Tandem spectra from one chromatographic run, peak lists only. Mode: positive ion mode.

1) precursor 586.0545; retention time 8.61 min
# mz	I
210.917	14
227.932	16
245.933	25
361.269	16
413.976	22
425.290	16
477.246	14
494.013	21
495.987	19
558.019	100

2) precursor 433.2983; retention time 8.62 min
# mz	I
164.985	7
179.000	23
180.979	14
194.997	17
197.013	15
213.007	12
214.985	9
229.002	7
281.106	9
433.299	100

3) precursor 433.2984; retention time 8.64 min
# mz	I
179.000	25
180.979	6
194.993	12
197.010	13
198.989	6
213.006	15
214.981	6
229.000	7
267.090	10
433.298	100

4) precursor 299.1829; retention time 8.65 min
# mz	I
89.063	7
127.073	6
135.118	7
221.202	12
257.238	7
258.961	7
276.974	7
281.138	7
297.142	11
299.181	100

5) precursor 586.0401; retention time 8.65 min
# mz	I
179.073	8
267.941	12
279.123	10
367.197	9
385.886	8
419.725	9
557.962	8
558.011	68
583.259	10
586.045	100

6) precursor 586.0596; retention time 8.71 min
# mz	I
167.936	23
207.059	24
212.209	21
212.914	23
287.942	30
354.919	22
391.978	34
558.011	100
559.023	41
582.910	23

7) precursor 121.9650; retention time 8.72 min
# mz	I
95.061	3
99.950	5
113.959	4
121.965	100

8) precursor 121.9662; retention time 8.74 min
# mz	I
80.049	5
98.949	3
121.965	100

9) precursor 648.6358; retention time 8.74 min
# mz	I
256.832	13
262.252	24
264.270	100
265.277	16
329.006	10
630.633	23
631.629	16
645.321	11
645.502	18
648.631	66

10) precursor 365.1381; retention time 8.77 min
# mz	I
80.947	11
85.101	6
97.065	6
158.957	8
263.118	6
305.163	9
363.189	8
363.263	13
363.344	8
365.137	100

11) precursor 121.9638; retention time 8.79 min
# mz	I
90.947	1
98.944	3
113.963	3
117.969	1
121.965	100

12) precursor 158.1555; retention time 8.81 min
# mz	I
102.085	9
117.958	7
142.089	9
143.045	10
158.152	100

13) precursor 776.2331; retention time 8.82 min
# mz	I
184.037	13
184.073	100
207.032	11
281.051	18
355.069	20
356.064	15
371.096	22
445.125	13
773.652	13
774.633	19

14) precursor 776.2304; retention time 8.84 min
# mz	I
184.073	100
223.063	48
225.040	27
281.052	31
355.068	44
356.067	39
371.101	95
372.102	60
445.114	85
774.631	94

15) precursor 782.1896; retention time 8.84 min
# mz	I
125.000	24
184.072	100
184.097	27
224.064	22
300.057	29
355.063	16
361.026	16
371.097	34
373.097	39
782.184	84

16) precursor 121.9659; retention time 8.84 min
# mz	I
79.054	3
98.953	4
113.958	4
121.966	100

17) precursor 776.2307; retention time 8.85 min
# mz	I
184.073	34
223.060	27
285.009	28
297.081	21
299.063	22
355.071	61
359.026	20
371.099	100
372.105	35
445.115	31

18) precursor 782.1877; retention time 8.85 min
# mz	I
184.074	95
225.036	12
281.052	11
357.067	23
360.031	14
371.104	17
372.084	11
521.138	14
779.667	16
782.185	100

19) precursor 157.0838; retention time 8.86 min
# mz	I
114.959	14
115.123	19
157.081	100

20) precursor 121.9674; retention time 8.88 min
# mz	I
96.079	4
121.966	100

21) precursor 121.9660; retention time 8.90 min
# mz	I
83.066	3
103.953	4
105.072	2
113.963	2
121.965	100

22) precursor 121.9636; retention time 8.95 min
# mz	I
103.958	3
107.066	2
121.965	100

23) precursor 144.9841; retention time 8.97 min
# mz	I
121.966	100
122.969	2
131.961	35
144.981	33

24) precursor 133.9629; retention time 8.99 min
# mz	I
82.937	6
95.070	8
98.017	10
116.089	8
123.962	100

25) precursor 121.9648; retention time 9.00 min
# mz	I
80.940	3
81.046	2
82.063	2
94.062	2
103.953	3
105.043	3
113.961	5
121.966	100

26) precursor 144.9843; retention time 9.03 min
# mz	I
121.966	100
123.963	4
131.961	37
144.982	39

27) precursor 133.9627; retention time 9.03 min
# mz	I
117.882	11
121.963	6
122.965	18
123.964	100
133.961	23

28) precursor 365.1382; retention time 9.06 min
# mz	I
80.960	10
121.018	6
195.994	6
200.858	6
203.022	6
219.097	7
288.079	7
363.155	10
363.318	8
365.137	100

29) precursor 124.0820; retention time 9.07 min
# mz	I
82.939	14
83.061	100

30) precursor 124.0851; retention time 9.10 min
# mz	I
82.064	1
83.058	2
124.086	100

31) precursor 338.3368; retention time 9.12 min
# mz	I
111.114	56
115.093	33
123.114	32
151.093	40
151.144	33
163.147	33
194.088	33
198.186	33
303.308	50
321.315	100

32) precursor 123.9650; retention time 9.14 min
# mz	I
79.058	10
83.058	11
84.057	6
84.083	7
99.946	7
123.964	100

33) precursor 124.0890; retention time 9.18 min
# mz	I
83.062	1
107.056	1
124.087	100

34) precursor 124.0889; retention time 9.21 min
# mz	I
83.058	1
95.088	1
124.087	100

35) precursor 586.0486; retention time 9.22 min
# mz	I
119.956	11
182.969	11
217.108	10
227.923	15
243.941	17
287.948	14
413.978	11
456.243	10
558.014	72
586.044	100

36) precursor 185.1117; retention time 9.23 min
# mz	I
92.945	73
98.918	87
114.957	80
126.969	60
127.973	67
130.961	63
145.082	70
148.956	83
171.933	100
173.984	73

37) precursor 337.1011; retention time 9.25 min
# mz	I
128.107	21
139.151	13
142.122	13
170.160	14
170.933	12
198.180	16
254.842	12
282.285	22
303.296	24
337.106	100

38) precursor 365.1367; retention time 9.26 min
# mz	I
120.076	7
137.059	10
203.142	9
232.107	8
258.862	9
287.106	7
305.171	9
308.138	10
363.233	8
365.134	100

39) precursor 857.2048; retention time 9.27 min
# mz	I
223.061	9
261.128	11
297.077	10
357.063	13
359.058	10
361.024	10
375.095	11
432.081	10
855.205	100
857.198	92

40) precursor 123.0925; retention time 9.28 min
# mz	I
79.054	12
82.939	19
83.068	20
105.958	11
107.073	21
123.091	100

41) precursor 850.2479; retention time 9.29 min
# mz	I
223.062	29
299.053	26
355.071	79
356.070	18
357.071	18
371.101	100
372.103	50
373.097	37
446.115	18
817.206	17

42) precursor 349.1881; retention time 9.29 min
# mz	I
107.943	59
131.087	100
136.135	74
157.065	96
159.114	70
270.951	70
315.199	78
331.188	100
347.182	70

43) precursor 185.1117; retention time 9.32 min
# mz	I
97.035	7
114.959	14
116.951	6
117.981	7
127.086	7
143.961	6
160.980	9
161.963	14
162.992	5
185.113	100

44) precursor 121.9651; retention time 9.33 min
# mz	I
94.071	2
98.947	1
120.054	1
121.966	100

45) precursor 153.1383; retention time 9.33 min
# mz	I
109.106	4
111.067	3
112.071	4
127.097	5
134.059	3
135.093	3
136.076	3
153.137	100

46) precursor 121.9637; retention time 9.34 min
# mz	I
108.946	1
121.965	100

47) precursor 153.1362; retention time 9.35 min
# mz	I
152.073	4
152.088	6
152.117	19
153.069	4
153.139	100

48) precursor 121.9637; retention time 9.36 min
# mz	I
100.947	1
103.954	1
113.959	1
121.966	100

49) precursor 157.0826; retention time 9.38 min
# mz	I
112.045	5
112.067	5
115.965	6
133.976	6
135.981	4
157.082	100

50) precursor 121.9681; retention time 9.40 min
# mz	I
80.932	2
89.000	3
109.062	2
110.946	2
121.965	100

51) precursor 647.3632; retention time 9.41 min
# mz	I
135.114	11
197.076	7
259.105	12
264.227	11
264.268	74
282.282	8
297.096	6
630.630	25
644.013	6
647.360	100

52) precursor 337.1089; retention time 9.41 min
# mz	I
97.100	76
109.035	49
139.144	73
170.192	49
235.135	62
251.133	62
303.305	100
320.174	56
321.317	86
322.248	48

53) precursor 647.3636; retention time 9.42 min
# mz	I
81.068	5
107.972	6
262.247	12
264.267	54
265.269	8
282.281	11
630.626	12
630.700	8
632.638	6
647.358	100

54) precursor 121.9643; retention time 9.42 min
# mz	I
90.927	1
106.067	2
121.966	100

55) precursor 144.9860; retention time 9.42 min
# mz	I
103.955	3
121.966	100
123.963	2
131.961	37

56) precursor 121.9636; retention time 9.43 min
# mz	I
80.936	3
121.965	100

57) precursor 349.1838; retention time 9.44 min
# mz	I
151.097	4
181.098	3
185.114	5
213.115	4
221.070	3
255.016	3
292.159	4
293.134	3
347.181	4
349.183	100

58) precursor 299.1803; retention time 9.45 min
# mz	I
80.949	9
149.936	7
158.058	8
184.886	5
193.085	5
215.123	6
254.023	5
283.161	5
297.320	7
299.182	100

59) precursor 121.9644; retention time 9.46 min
# mz	I
80.939	1
83.058	2
94.070	1
98.008	1
99.950	1
103.957	1
106.050	1
121.966	100

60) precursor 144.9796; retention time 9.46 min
# mz	I
121.966	100
123.962	3
131.961	45
144.982	40
